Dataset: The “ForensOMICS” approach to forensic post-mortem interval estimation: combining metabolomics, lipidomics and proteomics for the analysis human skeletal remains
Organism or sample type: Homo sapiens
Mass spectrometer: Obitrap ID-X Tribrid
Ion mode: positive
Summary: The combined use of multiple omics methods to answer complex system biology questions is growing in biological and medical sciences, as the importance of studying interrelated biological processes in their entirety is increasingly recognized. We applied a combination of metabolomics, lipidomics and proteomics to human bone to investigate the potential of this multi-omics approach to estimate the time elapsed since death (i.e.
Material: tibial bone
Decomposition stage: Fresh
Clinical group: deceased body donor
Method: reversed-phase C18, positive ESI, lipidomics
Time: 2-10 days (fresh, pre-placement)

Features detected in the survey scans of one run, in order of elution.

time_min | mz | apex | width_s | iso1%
0.91 | 540.4485 | 1.4e6 | 4 | -
0.91 | 549.0632 | 1.3e6 | 4 | -
0.91 | 688.5219 | 1.3e6 | 9 | 44
0.91 | 1052.7678 | 1.3e6 | 5 | 49
0.91 | 832.6367 | 1.3e6 | 5 | -
0.91 | 923.6397 | 1.3e6 | 8 | 114
0.91 | 790.5901 | 1.3e6 | 9 | -
0.91 | 887.6108 | 1.3e6 | 3 | 85
0.91 | 816.6419 | 1.2e6 | 9 | 51
0.91 | 550.4203 | 1.2e6 | 10 | 42
0.91 | 920.6893 | 1.2e6 | 9 | -
0.91 | 687.4338 | 1.2e6 | 3 | -
0.91 | 731.4603 | 1.2e6 | 4 | 63
0.91 | 1140.8201 | 1.2e6 | 5 | 65
0.91 | 1008.7419 | 1.2e6 | 9 | 55
0.91 | 496.4225 | 1.1e6 | 8 | -
0.91 | 964.7154 | 1.1e6 | 9 | 69
0.91 | 865.5976 | 1.1e6 | 9 | 127
0.91 | 717.5238 | 1.1e6 | 4 | 69
0.91 | 660.9875 | 1.1e6 | 9 | -
0.91 | 732.5479 | 1.1e6 | 8 | 27
0.91 | 422.3857 | 1.0e6 | 9 | -
0.91 | 528.4075 | 1.0e6 | 8 | -
0.91 | 1184.8459 | 1.0e6 | 5 | 56
0.91 | 1096.7942 | 9.8e5 | 9 | 69
0.91 | 709.4471 | 9.7e5 | 11 | 62
0.91 | 638.9742 | 9.7e5 | 12 | -
0.91 | 728.5898 | 9.6e5 | 9 | 55
0.91 | 788.6103 | 9.3e5 | 7 | -
0.91 | 761.5497 | 9.3e5 | 7 | 54
0.91 | 673.4970 | 9.2e5 | 3 | 91
0.91 | 834.6159 | 9.2e5 | 6 | -
0.91 | 967.6658 | 9.2e5 | 3 | 63
0.91 | 466.4117 | 9.1e5 | 9 | -
0.91 | 510.4377 | 9.0e5 | 5 | -
0.91 | 584.4742 | 9.0e5 | 5 | 30
0.91 | 452.3963 | 9.0e5 | 8 | 30
0.91 | 597.7524 | 9.0e5 | 19 | -
0.91 | 797.4990 | 8.8e5 | 5 | 50
0.91 | 753.4730 | 8.8e5 | 7 | 88
0.91 | 629.4709 | 8.7e5 | 7 | 76
0.91 | 820.0144 | 8.6e5 | 2 | -
0.91 | 945.6531 | 8.5e5 | 9 | -
0.91 | 519.3784 | 8.5e5 | 32 | -
0.91 | 696.0132 | 8.0e5 | 4 | -
0.91 | 684.5634 | 7.9e5 | 5 | 57
0.91 | 775.4863 | 7.9e5 | 7 | 92
0.91 | 537.6778 | 7.8e5 | 6 | -
0.91 | 408.3700 | 7.7e5 | 14 | -
0.91 | 628.5006 | 7.7e5 | 9 | 35
0.91 | 776.5740 | 7.6e5 | 7 | -
0.91 | 651.4859 | 7.6e5 | 4 | 79
0.91 | 621.3944 | 7.6e5 | 9 | -
0.91 | 773.6190 | 7.5e5 | 3 | -
0.91 | 668.9853 | 7.4e5 | 7 | -
0.91 | 744.5847 | 7.2e5 | 11 | 59
0.91 | 739.5381 | 7.1e5 | 4 | 102
0.91 | 572.9347 | 6.7e5 | 3 | -
0.91 | 661.9605 | 6.6e5 | 3 | 51
0.91 | 757.0373 | 6.5e5 | 11 | -
0.91 | 439.3837 | 6.5e5 | 5 | -
0.91 | 596.3792 | 6.4e5 | 9 | -
0.91 | 700.5584 | 6.4e5 | 9 | -
0.91 | 640.5372 | 6.2e5 | 7 | -
0.91 | 536.4047 | 6.1e5 | 11 | -
0.91 | 953.6516 | 6.1e5 | 3 | -
0.91 | 643.9093 | 6.0e5 | 8 | 54
0.91 | 665.7982 | 5.9e5 | 13 | -
0.91 | 584.4380 | 5.9e5 | 26 | -
0.91 | 599.3813 | 5.8e5 | 9 | -
0.91 | 779.0508 | 5.8e5 | 7 | -
0.91 | 680.8078 | 5.7e5 | 9 | -
0.91 | 735.0243 | 5.7e5 | 13 | -
0.91 | 656.5322 | 5.7e5 | 10 | -
0.91 | 909.6238 | 5.7e5 | 5 | 174
0.91 | 702.5020 | 5.6e5 | 5 | -
0.91 | 805.5755 | 5.5e5 | 9 | 71
0.91 | 864.0395 | 5.4e5 | 3 | -
0.91 | 931.6366 | 5.4e5 | 6 | 99
0.91 | 695.5119 | 5.4e5 | 7 | -
0.91 | 990.1811 | 5.3e5 | 3 | -
0.97 | 753.4731 | 6.6e5 | 2 | -
0.97 | 493.6519 | 5.7e5 | 11 | -
0.99 | 598.4207 | 5.9e5 | 15 | -
1.06 | 509.7002 | 7.6e5 | 4 | -
1.06 | 666.4682 | 6.2e5 | 4 | -
1.21 | 902.1281 | 1.4e6 | 5 | -
1.21 | 422.3856 | 9.7e5 | 6 | 22
1.21 | 709.4468 | 8.7e5 | 5 | -
1.21 | 598.0869 | 8.6e5 | 5 | -
1.21 | 731.4600 | 8.5e5 | 10 | -
1.21 | 797.4991 | 7.3e5 | 5 | -
1.21 | 744.5844 | 6.6e5 | 16 | -
1.21 | 717.5236 | 6.4e5 | 6 | 34
1.21 | 739.5381 | 6.1e5 | 2 | -
1.21 | 775.9876 | 6.1e5 | 5 | 72
1.21 | 761.5496 | 5.8e5 | 10 | 53
1.21 | 624.9584 | 5.7e5 | 6 | -
1.21 | 967.6666 | 5.6e5 | 2 | 94
1.36 | 945.6531 | 6.3e5 | 11 | -
1.42 | 1096.7937 | 7.3e5 | 6 | -
1.51 | 611.0545 | 9.0e5 | 6 | 70
1.51 | 537.6779 | 8.9e5 | 6 | -
1.52 | 1124.8256 | 1.5e6 | 2 | 58
1.52 | 523.0024 | 1.4e6 | 6 | -
1.52 | 1168.8524 | 1.4e6 | 2 | 64
1.52 | 775.4858 | 1.3e6 | 5 | 73
1.52 | 797.4990 | 1.2e6 | 7 | 81
1.52 | 581.7042 | 1.1e6 | 3 | 82
1.52 | 1184.8467 | 9.8e5 | 3 | 61
1.52 | 1140.8220 | 9.5e5 | 3 | -
1.52 | 842.0270 | 9.0e5 | 6 | 64
1.52 | 1052.7689 | 8.6e5 | 3 | 54
1.52 | 1037.7770 | 7.9e5 | 3 | -
1.52 | 863.5386 | 6.7e5 | 6 | 88
1.52 | 885.5516 | 6.5e5 | 3 | 96
1.52 | 907.5643 | 5.5e5 | 4 | -
1.52 | 478.9763 | 5.4e5 | 10 | -
1.53 | 552.3531 | 1.2e6 | 6 | 103
1.53 | 567.0282 | 9.1e5 | 5 | 99
1.53 | 596.3793 | 7.7e5 | 7 | 72
1.54 | 819.5122 | 1.0e6 | 7 | 61
1.54 | 493.6520 | 9.3e5 | 6 | -
1.55 | 665.4207 | 1.9e6 | 5 | 66
1.55 | 687.4339 | 1.7e6 | 6 | 71
1.55 | 709.4469 | 1.7e6 | 5 | 62
1.55 | 621.3943 | 1.4e6 | 5 | 54
1.55 | 731.4599 | 1.4e6 | 6 | 72
1.55 | 753.4728 | 1.3e6 | 6 | 62
1.55 | 538.0122 | 9.2e5 | 9 | 53
1.55 | 479.3111 | 7.9e5 | 4 | -
1.55 | 841.5246 | 6.0e5 | 7 | -
1.55 | 523.3370 | 5.7e5 | 8 | 98
1.55 | 582.3727 | 5.4e5 | 6 | -
1.56 | 508.3270 | 1.2e6 | 7 | 50
1.57 | 599.3811 | 1.1e6 | 6 | 55
1.57 | 577.3679 | 9.4e5 | 6 | 66
1.57 | 493.9864 | 8.4e5 | 7 | -
1.57 | 555.3546 | 7.9e5 | 5 | -
1.57 | 464.3008 | 6.8e5 | 5 | -
1.58 | 511.3286 | 1.2e6 | 4 | -
1.58 | 544.3235 | 6.9e5 | 5 | -
1.58 | 896.4625 | 6.1e5 | 5 | -
1.59 | 643.4074 | 1.4e6 | 6 | 69
1.59 | 807.4323 | 6.1e5 | 4 | -
1.60 | 489.3157 | 8.0e5 | 3 | -
1.61 | 784.4902 | 8.3e5 | 5 | -
1.61 | 720.3702 | 7.6e5 | 8 | -
1.61 | 630.3470 | 7.6e5 | 5 | -
1.61 | 740.4658 | 7.2e5 | 5 | -
1.61 | 696.3725 | 6.9e5 | 6 | -
1.62 | 608.3875 | 2.2e6 | 5 | 32
1.62 | 652.4137 | 1.9e6 | 6 | -
1.62 | 467.3019 | 6.7e5 | 7 | -
1.62 | 678.3610 | 6.0e5 | 5 | -
1.62 | 649.3330 | 5.9e5 | 9 | -
1.63 | 770.3851 | 6.3e5 | 5 | -
1.63 | 593.3064 | 6.0e5 | 4 | -
1.63 | 690.3588 | 5.7e5 | 4 | -
1.64 | 692.3745 | 9.1e5 | 5 | 67
1.64 | 722.3843 | 6.9e5 | 6 | -
1.64 | 817.4185 | 6.8e5 | 4 | -
1.64 | 714.3597 | 6.8e5 | 5 | -
1.64 | 680.3746 | 6.5e5 | 5 | -
1.64 | 659.3165 | 5.5e5 | 3 | -
1.64 | 734.3898 | 5.4e5 | 6 | -
1.64 | 748.3975 | 5.4e5 | 3 | -
1.65 | 696.4391 | 1.6e6 | 6 | -
1.65 | 382.2102 | 1.1e6 | 5 | -
1.65 | 623.3523 | 8.8e5 | 4 | -
1.65 | 777.4274 | 8.5e5 | 5 | 55
1.65 | 1081.8031 | 8.2e5 | 7 | -
1.65 | 453.2475 | 7.7e5 | 5 | -
1.65 | 538.3007 | 7.5e5 | 5 | -
1.65 | 496.2889 | 7.5e5 | 3 | -
1.65 | 663.3494 | 7.2e5 | 6 | -
1.65 | 606.3261 | 7.2e5 | 4 | -
1.65 | 1096.7954 | 7.2e5 | 5 | 60
1.65 | 588.2777 | 6.6e5 | 5 | -
1.65 | 621.3390 | 6.6e5 | 3 | -
1.65 | 524.2852 | 6.5e5 | 5 | -
1.65 | 1008.7416 | 6.4e5 | 4 | -
1.65 | 633.3363 | 6.2e5 | 4 | -
1.65 | 666.3628 | 6.1e5 | 3 | -
1.65 | 653.4177 | 6.1e5 | 4 | -
1.65 | 635.3530 | 6.0e5 | 6 | -
1.65 | 493.2427 | 5.9e5 | 3 | -
1.65 | 425.2524 | 5.9e5 | 5 | -
1.65 | 651.3487 | 5.8e5 | 7 | -
1.65 | 772.6168 | 5.6e5 | 5 | -
1.65 | 566.2937 | 5.6e5 | 6 | 49
1.65 | 921.6920 | 5.6e5 | 3 | -
1.65 | 546.2673 | 5.4e5 | 4 | -
1.65 | 622.3992 | 5.4e5 | 10 | -
1.65 | 467.2628 | 1.2e6 | 6 | -
1.65 | 665.3644 | 8.2e5 | 3 | -
1.65 | 495.2579 | 8.1e5 | 3 | -
1.65 | 415.2552 | 8.1e5 | 4 | -
1.65 | 560.2822 | 8.1e5 | 5 | -
1.65 | 354.2149 | 7.6e5 | 5 | -
